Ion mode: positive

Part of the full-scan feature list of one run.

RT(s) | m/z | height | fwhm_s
57 | 306.131 | 4.6e1 | 4
57 | 134.045 | 4.3e1 | 7
57 | 115.038 | 3.6e1 | 2
57 | 696.722 | 3.2e1 | 4
57 | 204.090 | 2.8e1 | 5
57 | 1397.439 | 1.6e1 | 3
57 | 120.062 | 1.5e1 | 6
57 | 149.063 | 1.5e1 | 4
57 | 541.636 | 4.8e1 | 5
57 | 740.165 | 3.6e1 | 5
57 | 618.233 | 3.2e1 | 2
57 | 109.031 | 3.1e1 | 4
57 | 784.199 | 2.6e1 | 4
58 | 414.043 | 4.9e1 | 3
58 | 577.092 | 3.4e1 | 5
58 | 370.080 | 2.5e1 | 4
58 | 293.999 | 2.4e1 | 4
58 | 354.105 | 2.2e1 | 5
58 | 836.124 | 5.0e1 | 4
58 | 741.139 | 2.4e1 | 3
59 | 837.121 | 4.9e1 | 5
59 | 839.112 | 1.6e1 | 4
59 | 104.071 | 9.1e0 | 2
59 | 673.181 | 2.4e1 | 4
60 | 495.014 | 4.3e1 | 7
60 | 116.069 | 1.3e1 | 5
61 | 368.008 | 3.3e1 | 4
61 | 210.938 | 1.6e1 | 4
61 | 523.977 | 8.1e0 | 4
62 | 293.012 | 1.9e1 | 4
62 | 189.040 | 1.7e1 | 4
62 | 109.027 | 8.1e0 | 4
63 | 367.999 | 2.1e1 | 5
64 | 157.016 | 2.6e1 | 13
65 | 158.967 | 1.2e1 | 6
65 | 368.999 | 1.1e1 | 5
65 | 159.943 | 9.1e0 | 5
65 | 138.055 | 9.2e0 | 4
65 | 104.069 | 6.8e0 | 7
66 | 205.948 | 3.0e1 | 3
66 | 279.042 | 7.8e0 | 6
66 | 146.098 | 7.1e0 | 3
66 | 531.076 | 1.8e1 | 4
67 | 321.963 | 4.6e1 | 10
67 | 185.009 | 2.6e1 | 9
67 | 247.041 | 3.3e1 | 4
67 | 229.969 | 2.4e1 | 4
67 | 139.041 | 1.2e1 | 4
67 | 145.051 | 7.1e0 | 5
68 | 157.009 | 2.5e1 | 5
68 | 115.038 | 1.6e1 | 9
68 | 159.952 | 1.1e1 | 6
68 | 169.989 | 7.1e0 | 3
69 | 113.964 | 3.2e1 | 28
69 | 365.102 | 2.8e1 | 5
70 | 363.000 | 3.7e1 | 4
70 | 116.073 | 7.1e0 | 5
70 | 217.947 | 6.1e0 | 8
70 | 325.042 | 4.1e1 | 3
70 | 265.008 | 1.4e1 | 5
71 | 276.118 | 4.5e1 | 7
71 | 143.032 | 1.2e1 | 7
71 | 406.994 | 9.1e0 | 4
71 | 175.018 | 6.1e0 | 4
72 | 141.018 | 2.2e1 | 4
72 | 133.062 | 6.1e0 | 4
72 | 145.045 | 6.1e0 | 5
72 | 405.968 | 9.4e0 | 4
73 | 143.030 | 1.2e1 | 2
73 | 193.917 | 7.1e0 | 5
74 | 189.039 | 1.3e1 | 6
74 | 185.946 | 9.5e0 | 4
75 | 114.969 | 1.3e1 | 4
75 | 134.048 | 1.2e1 | 5
76 | 275.990 | 3.0e1 | 5
76 | 152.057 | 3.7e1 | 3
77 | 241.978 | 1.0e1 | 4
78 | 365.105 | 1.5e1 | 3
78 | 139.030 | 8.0e0 | 5
78 | 101.028 | 1.9e1 | 4
78 | 134.045 | 1.1e1 | 4
79 | 136.064 | 4.7e1 | 5
79 | 115.042 | 2.2e1 | 3
79 | 169.987 | 1.7e1 | 7
79 | 116.065 | 7.1e0 | 5
79 | 102.015 | 6.1e0 | 4
79 | 189.035 | 1.7e1 | 4
80 | 124.039 | 2.0e1 | 2
82 | 130.049 | 1.7e1 | 4
82 | 244.003 | 7.1e0 | 2
83 | 141.016 | 2.1e1 | 4
84 | 424.989 | 8.1e0 | 7
85 | 435.962 | 1.5e1 | 6
85 | 381.087 | 2.7e1 | 3
85 | 191.021 | 2.3e1 | 5
85 | 123.055 | 1.1e1 | 6
86 | 269.967 | 3.2e1 | 6
86 | 401.953 | 1.6e1 | 3
87 | 104.054 | 3.3e1 | 4
87 | 143.961 | 1.0e1 | 3
